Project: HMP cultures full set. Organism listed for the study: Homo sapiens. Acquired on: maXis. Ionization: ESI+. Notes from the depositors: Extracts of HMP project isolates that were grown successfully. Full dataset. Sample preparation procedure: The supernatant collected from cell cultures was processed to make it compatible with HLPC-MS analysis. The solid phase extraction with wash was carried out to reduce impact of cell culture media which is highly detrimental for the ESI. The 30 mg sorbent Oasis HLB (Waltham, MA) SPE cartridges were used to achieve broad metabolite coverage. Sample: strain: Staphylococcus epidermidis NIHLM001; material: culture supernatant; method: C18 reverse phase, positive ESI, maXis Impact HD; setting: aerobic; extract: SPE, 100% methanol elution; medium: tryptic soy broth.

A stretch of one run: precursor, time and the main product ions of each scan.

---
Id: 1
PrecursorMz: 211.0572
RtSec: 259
peak_list:
- [83.045, 4]
- [86.054, 12]
- [96.035, 4]
- [98.016, 7]
- [113.059, 4]
- [114.055, 5]
- [125.947, 5]
- [137.010, 3]
- [138.068, 7]
- [139.071, 5]
- [154.010, 4]
- [183.008, 2]
- [183.091, 2]
- [195.047, 3]
- [211.056, 100]

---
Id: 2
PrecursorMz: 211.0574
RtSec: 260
peak_list:
- [82.027, 4]
- [84.917, 4]
- [86.055, 15]
- [98.017, 6]
- [102.032, 5]
- [114.043, 11]
- [115.041, 6]
- [121.022, 5]
- [126.025, 5]
- [127.060, 4]
- [137.012, 3]
- [138.069, 3]
- [168.066, 5]
- [183.072, 13]
- [185.095, 5]
- [189.021, 6]
- [194.032, 6]
- [211.058, 100]

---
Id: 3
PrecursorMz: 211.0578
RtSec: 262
peak_list:
- [86.056, 19]
- [95.998, 4]
- [98.014, 14]
- [114.044, 6]
- [136.934, 4]
- [138.068, 5]
- [139.062, 4]
- [150.977, 3]
- [155.088, 7]
- [168.001, 4]
- [168.838, 4]
- [168.928, 3]
- [168.956, 2]
- [183.069, 7]
- [185.056, 6]
- [196.922, 4]
- [211.059, 100]

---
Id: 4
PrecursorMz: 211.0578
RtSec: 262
peak_list:
- [84.040, 5]
- [86.055, 18]
- [98.014, 5]
- [99.020, 7]
- [100.035, 6]
- [109.055, 5]
- [120.948, 6]
- [128.953, 5]
- [138.066, 7]
- [149.004, 5]
- [152.998, 9]
- [154.008, 5]
- [166.953, 7]
- [170.038, 5]
- [176.863, 5]
- [182.943, 5]
- [183.071, 7]
- [211.059, 100]

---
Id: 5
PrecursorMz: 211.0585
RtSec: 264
peak_list:
- [84.920, 3]
- [86.057, 12]
- [88.911, 4]
- [98.926, 6]
- [114.040, 3]
- [138.071, 2]
- [138.999, 3]
- [152.999, 3]
- [154.001, 2]
- [155.085, 3]
- [164.959, 3]
- [172.041, 3]
- [183.081, 5]
- [185.091, 3]
- [186.949, 3]
- [192.025, 2]
- [211.059, 100]

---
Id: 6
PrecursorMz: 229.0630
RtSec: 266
peak_list:
- [84.919, 6]
- [113.058, 3]
- [115.923, 7]
- [124.051, 5]
- [134.910, 7]
- [134.970, 7]
- [145.926, 6]
- [147.065, 6]
- [148.925, 5]
- [155.052, 5]
- [181.024, 11]
- [181.903, 4]
- [183.075, 7]
- [187.049, 6]
- [192.984, 8]
- [204.931, 6]
- [227.017, 5]
- [229.065, 100]

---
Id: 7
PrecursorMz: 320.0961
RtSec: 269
peak_list:
- [81.037, 3]
- [86.059, 4]
- [95.042, 6]
- [120.030, 100]
- [121.030, 14]
- [142.885, 4]
- [150.002, 4]
- [155.080, 16]
- [166.020, 78]
- [167.017, 9]
- [173.064, 5]
- [177.045, 4]
- [187.033, 4]
- [188.996, 3]
- [212.064, 4]
- [225.004, 4]
- [237.037, 5]
- [302.042, 3]

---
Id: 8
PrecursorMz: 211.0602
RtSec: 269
peak_list:
- [86.060, 7]
- [96.034, 6]
- [98.014, 15]
- [99.018, 6]
- [114.033, 4]
- [125.054, 5]
- [125.930, 8]
- [148.950, 5]
- [149.877, 3]
- [154.009, 15]
- [167.055, 7]
- [170.874, 5]
- [171.962, 6]
- [180.988, 5]
- [183.072, 27]
- [194.040, 6]
- [198.023, 5]
- [211.062, 100]

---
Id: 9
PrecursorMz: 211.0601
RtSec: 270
peak_list:
- [82.988, 5]
- [84.998, 4]
- [86.056, 15]
- [98.016, 8]
- [100.038, 5]
- [114.041, 4]
- [132.901, 4]
- [137.015, 5]
- [140.035, 4]
- [143.021, 6]
- [154.003, 7]
- [155.014, 4]
- [164.955, 5]
- [166.054, 4]
- [173.969, 3]
- [183.079, 16]
- [211.060, 100]

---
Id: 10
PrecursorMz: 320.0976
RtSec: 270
peak_list:
- [95.042, 14]
- [103.010, 5]
- [120.029, 67]
- [121.034, 15]
- [137.069, 4]
- [155.081, 12]
- [165.980, 5]
- [166.019, 100]
- [167.020, 9]
- [201.889, 4]
- [215.944, 3]
- [229.022, 4]
- [239.008, 5]
- [256.783, 4]
- [266.808, 4]
- [297.023, 5]
- [304.827, 3]
- [314.962, 3]

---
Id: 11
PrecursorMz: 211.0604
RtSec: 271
peak_list:
- [84.920, 10]
- [86.055, 12]
- [91.008, 6]
- [98.016, 13]
- [105.010, 6]
- [109.014, 6]
- [110.008, 8]
- [114.040, 8]
- [127.029, 4]
- [138.061, 7]
- [154.008, 13]
- [155.013, 5]
- [168.014, 6]
- [183.076, 9]
- [184.080, 6]
- [211.061, 100]

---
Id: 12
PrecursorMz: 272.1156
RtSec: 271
peak_list:
- [90.014, 100]
- [91.012, 7]
- [95.041, 13]
- [100.031, 4]
- [106.033, 4]
- [110.928, 5]
- [112.941, 4]
- [134.980, 4]
- [151.966, 5]
- [170.910, 4]
- [183.103, 5]
- [204.940, 4]
- [207.888, 5]
- [211.052, 9]
- [242.016, 5]
- [245.965, 4]
- [248.037, 4]
- [272.113, 10]

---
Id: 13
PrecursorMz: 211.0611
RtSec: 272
peak_list:
- [84.921, 4]
- [86.054, 10]
- [92.979, 4]
- [97.058, 3]
- [111.031, 4]
- [114.037, 6]
- [123.040, 2]
- [126.083, 3]
- [138.069, 3]
- [139.019, 3]
- [140.095, 5]
- [141.047, 5]
- [154.016, 4]
- [156.019, 3]
- [161.892, 3]
- [171.027, 5]
- [183.077, 7]
- [211.062, 100]

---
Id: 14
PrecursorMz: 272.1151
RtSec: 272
peak_list:
- [90.014, 100]
- [91.019, 4]
- [95.044, 4]
- [109.054, 14]
- [172.884, 4]
- [183.099, 17]
- [184.916, 5]
- [191.006, 6]
- [211.057, 4]
- [218.022, 4]
- [221.836, 4]
- [226.068, 6]
- [226.994, 4]
- [237.025, 5]
- [239.017, 6]
- [242.967, 5]
- [254.113, 6]
- [272.114, 6]

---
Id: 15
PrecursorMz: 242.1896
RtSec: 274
peak_list:
- [82.027, 8]
- [85.056, 10]
- [90.934, 6]
- [98.943, 6]
- [123.988, 6]
- [126.030, 10]
- [126.903, 5]
- [130.946, 6]
- [136.883, 12]
- [139.093, 6]
- [143.015, 7]
- [154.015, 11]
- [169.001, 6]
- [192.960, 8]
- [197.049, 5]
- [223.080, 6]
- [232.994, 4]
- [242.190, 100]

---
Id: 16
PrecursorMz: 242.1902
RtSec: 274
peak_list:
- [80.909, 7]
- [133.963, 12]
- [140.074, 6]
- [142.971, 10]
- [156.927, 10]
- [179.070, 7]
- [194.929, 7]
- [196.931, 14]
- [197.067, 12]
- [200.051, 8]
- [209.984, 14]
- [218.021, 13]
- [218.934, 8]
- [225.067, 17]
- [242.188, 100]

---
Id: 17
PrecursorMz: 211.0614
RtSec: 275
peak_list:
- [80.907, 2]
- [84.919, 3]
- [86.057, 6]
- [98.018, 10]
- [114.033, 2]
- [120.021, 3]
- [131.026, 2]
- [138.070, 6]
- [140.082, 4]
- [153.002, 2]
- [154.009, 5]
- [169.032, 3]
- [180.998, 3]
- [183.080, 5]
- [194.936, 2]
- [211.062, 100]

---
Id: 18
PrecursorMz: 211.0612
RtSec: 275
peak_list:
- [80.910, 4]
- [97.017, 4]
- [126.016, 5]
- [143.938, 4]
- [154.014, 21]
- [192.810, 5]
- [195.014, 4]
- [211.062, 100]

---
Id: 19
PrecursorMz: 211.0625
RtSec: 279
peak_list:
- [86.058, 10]
- [95.046, 2]
- [97.021, 3]
- [98.017, 12]
- [127.036, 3]
- [138.072, 3]
- [154.010, 3]
- [155.094, 2]
- [183.079, 4]
- [184.057, 4]
- [192.041, 3]
- [211.062, 100]

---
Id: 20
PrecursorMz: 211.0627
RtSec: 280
peak_list:
- [84.920, 4]
- [86.058, 19]
- [98.016, 10]
- [100.031, 4]
- [114.043, 7]
- [124.930, 4]
- [128.936, 4]
- [138.072, 5]
- [151.052, 5]
- [155.095, 7]
- [161.945, 4]
- [177.045, 6]
- [183.071, 12]
- [186.997, 4]
- [187.046, 6]
- [189.008, 7]
- [189.924, 6]
- [211.062, 100]

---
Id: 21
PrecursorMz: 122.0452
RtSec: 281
peak_list:
- [79.015, 7]
- [95.970, 3]
- [98.951, 3]
- [103.007, 3]
- [105.024, 100]
- [106.034, 10]
- [122.047, 30]

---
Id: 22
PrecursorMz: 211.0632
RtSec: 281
peak_list:
- [86.058, 16]
- [98.017, 7]
- [100.981, 6]
- [108.947, 6]
- [151.024, 4]
- [154.010, 4]
- [154.072, 7]
- [183.079, 15]
- [204.902, 7]
- [211.064, 100]

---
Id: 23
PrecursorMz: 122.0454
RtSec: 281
peak_list:
- [79.017, 5]
- [105.023, 100]
- [106.027, 12]
- [122.046, 33]

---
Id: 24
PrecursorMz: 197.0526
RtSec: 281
peak_list:
- [98.018, 15]
- [100.031, 8]
- [114.904, 9]
- [120.033, 7]
- [124.060, 8]
- [125.064, 9]
- [129.998, 9]
- [141.087, 15]
- [154.015, 24]
- [154.984, 10]
- [163.913, 8]
- [169.063, 12]
- [172.888, 7]
- [178.991, 10]
- [184.854, 9]
- [192.956, 6]
- [194.971, 8]
- [197.053, 100]

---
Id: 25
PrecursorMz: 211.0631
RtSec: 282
peak_list:
- [86.057, 16]
- [97.056, 3]
- [107.945, 4]
- [131.876, 2]
- [138.073, 8]
- [139.953, 2]
- [153.003, 3]
- [166.052, 3]
- [183.077, 7]
- [185.094, 2]
- [197.049, 2]
- [211.064, 100]

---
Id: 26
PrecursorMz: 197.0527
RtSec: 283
peak_list:
- [74.893, 8]
- [82.907, 3]
- [84.929, 7]
- [98.018, 8]
- [100.035, 6]
- [109.047, 6]
- [110.027, 6]
- [120.118, 6]
- [124.066, 6]
- [124.843, 3]
- [152.030, 3]
- [154.010, 10]
- [169.066, 10]
- [179.067, 3]
- [197.051, 100]

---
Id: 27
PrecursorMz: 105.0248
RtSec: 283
peak_list:
- [79.016, 9]
- [94.999, 5]
- [103.006, 16]
- [105.024, 100]

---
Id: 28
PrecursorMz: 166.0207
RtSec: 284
peak_list:
- [79.013, 5]
- [84.924, 23]
- [120.031, 100]
- [121.013, 3]
- [121.039, 17]
- [121.960, 4]
- [124.035, 11]
- [125.019, 8]
- [137.955, 5]
- [139.065, 10]
- [139.990, 6]
- [143.940, 8]
- [145.010, 9]
- [149.001, 8]
- [160.918, 11]
- [166.023, 11]

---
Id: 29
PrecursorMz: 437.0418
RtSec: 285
peak_list:
- [111.986, 9]
- [136.019, 50]
- [136.874, 8]
- [137.027, 7]
- [144.970, 7]
- [177.967, 6]
- [195.020, 7]
- [195.941, 7]
- [203.024, 100]
- [204.017, 6]
- [206.035, 10]
- [207.036, 14]
- [218.968, 12]
- [235.015, 7]
- [304.952, 6]
- [406.657, 8]
- [418.659, 8]
- [435.094, 7]

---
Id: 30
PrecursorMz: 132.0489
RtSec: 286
peak_list:
- [86.058, 100]
- [96.963, 10]
- [106.966, 8]
- [113.913, 12]
- [132.047, 15]
